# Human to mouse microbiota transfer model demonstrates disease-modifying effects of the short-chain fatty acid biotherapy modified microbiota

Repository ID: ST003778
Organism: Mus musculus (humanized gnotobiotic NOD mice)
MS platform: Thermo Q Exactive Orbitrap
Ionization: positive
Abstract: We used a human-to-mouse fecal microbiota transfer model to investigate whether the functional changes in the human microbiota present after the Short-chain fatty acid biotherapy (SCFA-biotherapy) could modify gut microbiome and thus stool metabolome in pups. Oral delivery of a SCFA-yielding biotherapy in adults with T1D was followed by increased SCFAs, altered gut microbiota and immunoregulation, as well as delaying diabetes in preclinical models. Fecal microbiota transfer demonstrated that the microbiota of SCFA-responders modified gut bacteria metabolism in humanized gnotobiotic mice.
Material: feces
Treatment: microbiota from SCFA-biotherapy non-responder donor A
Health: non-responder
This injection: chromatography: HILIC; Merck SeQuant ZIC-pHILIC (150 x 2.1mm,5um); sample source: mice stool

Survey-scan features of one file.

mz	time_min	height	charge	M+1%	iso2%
527.2861	3.68	1.6e6	-	-	-
109.1014	3.68	1.6e6	-	-	-
473.3270	3.68	1.5e6	-	-	-
498.2831	3.68	1.4e6	-	-	-
314.2415	3.68	1.4e6	-	-	-
223.1698	3.68	1.3e6	-	-	-
476.2389	3.68	1.3e6	-	-	-
159.0656	3.68	1.2e6	-	-	-
295.1914	3.68	1.2e6	-	-	-
492.3339	3.68	1.1e6	-	-	-
177.0552	3.70	1.2e6	-	-	-
462.2260	3.71	1.2e6	-	-	-
512.3608	3.71	1.1e6	-	-	-
236.1133	3.73	5.3e6	-	-	-
334.2962	3.73	1.6e6	-	-	-
615.3406	3.73	1.2e6	-	-	-
443.3178	3.74	1.6e6	-	-	-
396.2747	3.76	1.7e6	1	34	-
517.3020	3.76	1.3e6	-	-	-
391.2845	3.76	1.2e6	-	-	-
633.3530	3.77	2.4e6	-	-	-
279.1592	3.77	1.7e6	-	-	-
550.3399	3.77	1.4e6	-	-	-
551.3071	3.77	1.2e6	-	-	-
267.1959	3.77	1.1e6	-	-	-
317.2697	3.79	5.3e6	1	26	-
541.2663	3.79	3.9e6	1	30	-
326.2331	3.79	3.4e6	-	-	-
287.2222	3.79	2.9e6	-	-	-
557.2965	3.79	2.6e6	1	35	-
509.2950	3.79	1.3e6	-	-	-
703.4094	3.79	1.3e6	-	-	-
484.2683	3.80	2.8e6	-	-	-
559.3122	3.80	1.2e6	-	-	-
337.2135	3.80	1.2e6	-	-	-
158.1543	3.82	3.0e6	-	-	-
367.2479	3.82	1.4e6	-	-	-
316.3214	3.82	1.3e6	-	-	-
319.1905	3.85	2.7e6	-	-	-
269.2117	3.85	1.4e6	-	-	-
530.2863	3.85	1.3e6	-	-	-
518.3485	3.85	1.2e6	-	-	-
489.3091	3.86	3.6e6	-	-	-
323.2585	3.86	2.0e6	-	-	-
358.2698	3.86	1.3e6	-	-	-
491.3348	3.86	1.2e6	-	-	-
462.2601	3.88	4.2e6	1	37	-
504.3704	3.88	2.1e6	-	-	-
647.5097	3.88	2.1e6	-	-	-
361.2380	3.88	1.5e6	-	-	-
268.2275	3.88	1.4e6	-	-	-
487.3424	3.88	1.4e6	-	-	-
323.1984	3.88	1.1e6	-	-	-
325.2742	3.89	1.9e6	-	-	-
561.2922	3.91	3.4e6	1	38	-
525.2723	3.91	2.8e6	1	48	-
378.2375	3.91	1.7e6	-	-	-
634.3549	3.91	1.2e6	-	-	-
287.1981	3.92	1.1e6	-	-	-
151.0968	3.94	2.5e6	-	-	-
587.3060	3.94	2.0e6	-	-	-
574.3985	3.94	1.4e6	-	-	-
602.3117	3.94	1.3e6	-	-	-
392.2189	3.95	4.0e6	-	-	-
442.3774	3.95	3.5e6	-	-	-
228.1962	3.95	2.9e6	-	-	-
548.2972	3.95	1.2e6	-	-	-
469.3323	3.95	1.2e6	-	-	-
520.3659	3.97	4.3e6	-	-	-
525.3767	3.97	3.0e6	1	33	-
530.3714	3.97	1.3e6	-	-	-
828.5112	3.98	2.3e6	-	-	-
353.2081	3.98	1.2e6	-	-	-
479.2963	4.00	1.3e6	-	-	-
288.2901	4.01	4.1e6	1	27	-
363.1956	4.01	2.9e6	-	-	-
289.2379	4.01	2.0e6	-	-	-
811.4835	4.01	1.7e6	-	-	-
521.3694	4.01	1.5e6	-	-	-
397.1787	4.01	1.4e6	-	-	-
339.2533	4.03	2.9e6	-	-	-
523.3608	4.03	2.6e6	-	-	-
423.3621	4.03	2.3e6	-	-	-
353.2323	4.03	1.9e6	-	-	-
335.2221	4.03	1.8e6	-	-	-
459.3831	4.03	1.6e6	-	-	-
217.1076	4.03	1.6e6	-	-	-
480.3450	4.03	1.4e6	-	-	-
485.3263	4.03	1.4e6	-	-	-
511.3631	4.03	1.3e6	-	-	-
307.1905	4.03	1.2e6	-	-	-
478.2928	4.05	3.3e6	-	-	-
271.2274	4.05	2.1e6	-	-	-
321.2427	4.05	1.8e6	-	-	-
352.2233	4.05	1.7e6	-	-	-
303.2313	4.05	1.6e6	-	-	-
423.3173	4.05	1.3e6	-	-	-
586.2942	4.06	2.9e6	-	-	-
344.2575	4.06	1.7e6	-	-	-
455.3511	4.06	1.7e6	-	-	-
253.2168	4.06	1.6e6	-	-	-
334.2673	4.06	1.5e6	-	-	-
229.1441	4.08	3.3e6	-	-	-
350.2905	4.08	1.2e6	-	-	-
522.3551	4.09	5.3e6	-	-	-
163.1333	4.09	2.9e6	-	-	-
426.2492	4.09	2.6e6	-	-	-
478.2555	4.09	2.6e6	1	39	-
341.2688	4.09	2.3e6	-	-	-
481.3157	4.09	1.2e6	-	-	-
374.2295	4.11	2.4e6	-	-	-
426.2028	4.11	1.2e6	-	-	-
466.3235	4.11	1.2e6	-	-	-
316.1551	4.11	1.1e6	-	-	-
213.1491	4.12	1.8e6	-	-	-
388.2703	4.12	1.6e6	-	-	-
534.2998	4.14	2.4e6	-	-	-
273.1827	4.14	1.3e6	-	-	-
510.3522	4.14	1.3e6	-	-	-
651.3614	4.15	2.9e6	-	-	-
357.2638	4.15	1.8e6	-	-	-
521.3390	4.15	1.8e6	-	-	-
195.1386	4.15	1.5e6	-	-	-
492.2349	4.17	3.0e6	-	-	-
452.2770	4.17	1.8e6	-	-	-
424.2809	4.17	1.7e6	-	-	-
458.3718	4.17	1.5e6	-	-	-
414.2592	4.17	1.4e6	-	-	-
508.3321	4.17	1.1e6	-	-	-
377.2324	4.18	2.4e6	-	-	-
567.3188	4.18	1.5e6	-	-	-
573.2928	4.18	1.4e6	-	-	-
387.2744	4.18	1.4e6	-	-	-
568.3402	4.18	1.2e6	-	-	-
375.2743	4.20	1.9e6	-	-	-
505.2669	4.20	1.6e6	-	-	-
480.3100	4.21	3.1e6	-	-	-
376.2230	4.21	2.3e6	-	-	-
471.3465	4.21	2.3e6	-	-	-
410.2546	4.21	2.2e6	-	-	-
244.1911	4.21	1.6e6	-	-	-
503.3367	4.21	1.6e6	-	-	-
346.2593	4.23	3.4e6	1	34	-
438.2991	4.23	2.3e6	-	-	-
483.3329	4.23	1.7e6	-	-	-
575.3079	4.23	1.4e6	-	-	-
476.2734	4.24	1.5e6	-	-	-
341.2107	4.24	1.4e6	-	-	-
553.2959	4.26	3.4e6	-	-	-
555.3142	4.26	1.8e6	-	-	-
355.2483	4.26	1.5e6	-	-	-
482.3286	4.27	5.5e6	-	-	-
412.2700	4.27	3.1e6	-	-	-
313.1767	4.27	1.9e6	-	-	-
464.3143	4.27	1.8e6	-	-	-
456.2982	4.27	1.6e6	-	-	-
378.2029	4.27	1.5e6	-	-	-
594.3360	4.27	1.2e6	-	-	-
520.3364	4.29	4.3e6	-	-	-
386.2172	4.29	1.5e6	-	-	-
494.3204	4.29	1.3e6	-	-	-
279.1717	4.30	3.4e6	-	-	-
464.2417	4.32	1.2e6	-	-	-
519.2819	4.32	1.2e6	-	-	-
593.3339	4.33	2.3e6	-	-	-
385.2152	4.33	1.7e6	-	-	-
407.2054	4.33	1.7e6	-	-	-
554.2976	4.33	1.6e6	-	-	-
359.2793	4.33	1.5e6	-	-	-
829.5140	4.33	1.3e6	-	-	-
205.1010	4.33	1.2e6	-	-	-
345.1829	4.33	1.1e6	-	-	-
357.2060	4.35	2.1e6	-	-	-
330.2398	4.35	2.1e6	-	-	-
180.1022	4.35	2.1e6	-	-	-
429.2694	4.35	2.1e6	-	-	-
360.2134	4.35	1.7e6	-	-	-
360.1389	4.38	2.3e6	-	-	-
307.2032	4.38	1.5e6	-	-	-
305.1868	4.39	3.8e6	-	-	-
457.3350	4.39	2.4e6	-	-	-
477.2717	4.39	1.7e6	-	-	-
371.2424	4.39	1.3e6	-	-	-
457.3682	4.41	4.9e6	-	-	-
339.1935	4.42	2.1e6	-	-	-
361.2949	4.42	1.8e6	-	-	-
370.2599	4.42	1.2e6	-	-	-
533.3312	4.44	1.9e6	-	-	-
439.3575	4.45	3.4e6	1	35	-
331.2476	4.45	1.2e6	-	-	-
521.2977	4.45	1.2e6	-	-	-
343.2845	4.45	1.2e6	-	-	-
364.1883	4.47	3.9e6	-	-	-
430.2803	4.47	2.2e6	-	-	-
416.2468	4.47	1.5e6	-	-	-
420.2745	4.47	1.3e6	-	-	-
625.4508	4.48	2.9e6	-	-	-
324.2175	4.48	1.7e6	-	-	-
812.4880	4.48	1.3e6	-	-	-
413.1727	4.48	1.2e6	-	-	-
359.2220	4.50	2.6e6	-	-	-
342.2393	4.50	1.3e6	-	-	-
523.3535	4.51	1.7e6	-	-	-
321.1470	4.54	2.5e6	-	-	-
394.2284	4.54	1.7e6	-	-	-
408.2395	4.54	1.5e6	-	-	-
413.2512	4.54	1.2e6	-	-	-
411.2379	4.56	3.6e6	-	-	-
442.2818	4.56	3.1e6	-	-	-
253.0711	4.56	2.7e6	-	-	-
377.2899	4.56	2.4e6	-	-	-
437.3020	4.56	1.8e6	-	-	-
410.2904	4.56	1.8e6	-	-	-
591.3066	4.56	1.4e6	-	-	-
379.3057	4.56	1.3e6	-	-	-
315.1940	4.56	1.1e6	-	-	-
458.2351	4.56	1.1e6	-	-	-
430.3155	4.57	2.4e6	1	41	-
393.2271	4.59	3.5e6	-	-	-
622.3165	4.59	2.7e6	-	-	-
501.3223	4.59	1.6e6	-	-	-
394.1505	4.59	1.4e6	-	-	-
325.1528	4.59	1.1e6	-	-	-
395.2435	4.60	2.3e6	-	-	-
404.1710	4.60	1.4e6	-	-	-
368.2181	4.60	1.3e6	-	-	-
375.2160	4.62	3.2e6	-	-	-
352.1757	4.62	1.6e6	-	-	-
348.1442	4.62	1.4e6	-	-	-
390.1553	4.62	1.3e6	-	-	-
320.1490	4.62	1.1e6	-	-	-
448.2814	4.63	4.3e6	-	-	-
306.1337	4.63	4.0e6	-	-	-
428.3008	4.63	3.3e6	1	28	-
272.1134	4.63	3.1e6	-	-	-
386.2538	4.63	2.7e6	-	-	-
604.3063	4.63	1.8e6	-	-	-
434.1817	4.63	1.7e6	-	-	-
394.2596	4.63	1.4e6	-	-	-
569.2892	4.63	1.2e6	-	-	-
470.2736	4.63	1.2e6	-	-	-
621.3132	4.65	5.6e6	-	-	-
444.2946	4.65	3.2e6	1	36	-
402.2853	4.65	2.8e6	-	-	-
404.2648	4.65	2.0e6	-	-	-
450.1763	4.65	1.9e6	-	-	-
412.3064	4.65	1.2e6	-	-	-
605.3169	4.65	1.2e6	-	-	-
436.2695	4.66	5.6e6	1	29	-
450.2966	4.66	2.6e6	-	-	-
332.1815	4.66	2.1e6	-	-	-
571.3067	4.66	1.8e6	-	-	-
418.2614	4.66	1.5e6	-	-	-
472.3262	4.66	1.5e6	-	-	-
584.3653	4.66	1.4e6	-	-	-
567.2807	4.66	1.4e6	-	-	-
269.1504	4.66	1.2e6	-	-	-
387.2376	4.66	1.2e6	-	-	-
519.2806	4.66	1.1e6	-	-	-
311.2222	4.68	4.0e6	1	20	-
545.2919	4.68	3.8e6	1	35	-
547.3094	4.68	3.7e6	1	35	-
446.2756	4.68	3.4e6	1	31	-
292.2126	4.68	3.4e6	-	-	-
239.1645	4.68	1.9e6	-	-	-
400.2694	4.68	1.8e6	-	-	-
539.3451	4.68	1.7e6	-	-	-
510.3274	4.68	1.7e6	-	-	-
369.2268	4.68	1.6e6	-	-	-
400.2329	4.68	1.5e6	-	-	-
319.1662	4.68	1.5e6	-	-	-
329.2324	4.68	1.4e6	-	-	-
635.3405	4.68	1.4e6	-	-	-
482.2571	4.68	1.3e6	-	-	-
573.3246	4.68	1.3e6	-	-	-
334.1777	4.68	1.3e6	-	-	-
561.3293	4.68	1.3e6	-	-	-
603.3031	4.69	5.6e6	-	-	-
434.2570	4.69	4.7e6	1	21	-
466.2916	4.69	2.8e6	1	32	-
402.1934	4.69	2.2e6	-	-	-
640.3278	4.69	1.8e6	-	-	-
423.2743	4.69	1.7e6	-	-	-
404.2082	4.69	1.6e6	-	-	-
410.2240	4.69	1.6e6	-	-	-
484.3023	4.69	1.4e6	-	-	-
589.2855	4.69	1.4e6	-	-	-
362.1725	4.69	1.3e6	-	-	-
337.2139	4.69	1.3e6	-	-	-
425.1927	4.69	1.3e6	-	-	-
414.2521	4.69	1.2e6	-	-	-
412.2399	4.71	2.7e6	-	-	-
496.3050	4.71	1.4e6	-	-	-
650.3397	4.71	1.2e6	-	-	-
384.2389	4.72	1.2e6	-	-	-
458.3721	4.81	1.2e6	-	-	-
439.3577	4.84	3.3e6	-	-	-
212.0955	4.84	2.0e6	-	-	-
238.0715	4.84	1.5e6	-	-	-
376.1881	4.84	1.4e6	-	-	-
376.2214	4.84	1.1e6	-	-	-
520.3675	4.86	3.1e6	-	-	-
534.3412	4.86	2.2e6	-	-	-
586.3414	4.86	2.0e6	1	39	-
471.3472	4.86	1.7e6	-	-	-
423.3625	4.86	1.5e6	-	-	-
483.3335	4.86	1.3e6	-	-	-
503.3366	4.86	1.2e6	-	-	-
828.5109	4.86	1.2e6	-	-	-
429.3730	4.86	1.1e6	-	-	-
457.3680	4.87	3.7e6	-	-	-
424.3066	4.87	3.5e6	-	-	-
360.1382	4.87	2.8e6	-	-	-
407.2806	4.87	1.2e6	-	-	-
341.1708	4.89	3.8e6	-	-	-
271.0604	4.89	2.5e6	-	-	-
351.2162	4.89	1.9e6	-	-	-
316.2240	4.89	1.3e6	-	-	-
391.2859	4.89	1.1e6	-	-	-
279.1714	4.90	3.1e6	-	-	-
442.2453	4.90	2.6e6	-	-	-
373.2752	4.90	1.4e6	-	-	-
458.2384	4.90	1.2e6	-	-	-
444.2604	4.92	3.5e6	-	-	-
265.1551	4.92	3.2e6	-	-	-
251.1645	4.92	1.6e6	-	-	-
440.2292	4.92	1.6e6	-	-	-
354.2044	4.92	1.2e6	-	-	-
482.2574	4.92	1.1e6	-	-	-
402.2493	4.93	3.4e6	-	-	-
640.3241	4.93	2.2e6	-	-	-
285.1817	4.93	2.0e6	-	-	-
543.2755	4.93	1.9e6	-	-	-
367.2109	4.93	1.8e6	-	-	-
350.1727	4.93	1.8e6	-	-	-
412.3060	4.93	1.8e6	-	-	-
424.2345	4.93	1.5e6	-	-	-
194.1180	4.93	1.5e6	-	-	-
511.2558	4.93	1.5e6	-	-	-
370.2231	4.93	1.3e6	-	-	-
345.2045	4.93	1.2e6	-	-	-
400.2340	4.93	1.2e6	-	-	-
321.1822	4.93	1.2e6	-	-	-
460.2084	4.93	1.1e6	-	-	-
387.1563	4.93	1.1e6	-	-	-
292.2125	4.95	4.5e6	-	-	-
434.2571	4.95	3.5e6	1	28	-
327.2175	4.95	3.5e6	-	-	-
545.2907	4.95	2.4e6	-	-	-
332.2189	4.95	1.5e6	-	-	-
255.1593	4.95	1.5e6	-	-	-
388.1863	4.95	1.4e6	-	-	-
246.1897	4.95	1.1e6	-	-	-
291.1958	4.96	5.1e6	-	-	-
332.1820	4.96	4.4e6	1	23	89
345.2277	4.96	3.3e6	-	-	-
466.2920	4.96	3.2e6	-	-	-
364.2695	4.96	3.1e6	-	-	-
347.2434	4.96	2.9e6	-	-	-
373.1993	4.96	2.8e6	-	-	-
484.3018	4.96	2.6e6	-	-	-
325.1763	4.96	2.6e6	-	-	-
534.2936	4.96	2.4e6	-	-	-
325.2009	4.96	2.4e6	-	-	-
309.1815	4.96	2.3e6	-	-	-
310.1775	4.96	2.2e6	-	-	-
343.2115	4.96	2.2e6	-	-	-
385.2217	4.96	2.2e6	-	-	-
376.2321	4.96	2.1e6	-	-	-
328.2223	4.96	2.1e6	-	-	-
324.1924	4.96	2.0e6	-	-	-
360.2377	4.96	2.0e6	-	-	-
338.1738	4.96	2.0e6	-	-	-
362.1719	4.96	1.9e6	-	-	-
366.2023	4.96	1.9e6	-	-	-
445.2644	4.96	1.9e6	-	-	-
333.1560	4.96	1.9e6	-	-	-
257.1750	4.96	1.8e6	-	-	-
406.1975	4.96	1.8e6	-	-	-
473.2334	4.96	1.8e6	-	-	-
302.2080	4.96	1.7e6	-	-	-
348.1929	4.96	1.7e6	-	-	-
452.2387	4.96	1.7e6	-	-	-
333.2066	4.96	1.7e6	-	-	-
307.1903	4.96	1.6e6	-	-	-
402.2854	4.96	1.6e6	-	-	-
388.2337	4.96	1.6e6	-	-	-
349.2003	4.96	1.6e6	-	-	-
400.2697	4.96	1.5e6	-	-	-
367.1873	4.96	1.5e6	-	-	-
415.1873	4.96	1.4e6	-	-	-
578.2785	4.96	1.4e6	-	-	-
349.2589	4.96	1.4e6	-	-	-
372.2391	4.96	1.4e6	-	-	-
343.1872	4.96	1.4e6	-	-	-
331.1895	4.96	1.4e6	-	-	-
391.1862	4.96	1.3e6	-	-	-
429.2431	4.96	1.3e6	-	-	-
221.1540	4.96	1.3e6	-	-	-
244.2018	4.96	1.3e6	-	-	-
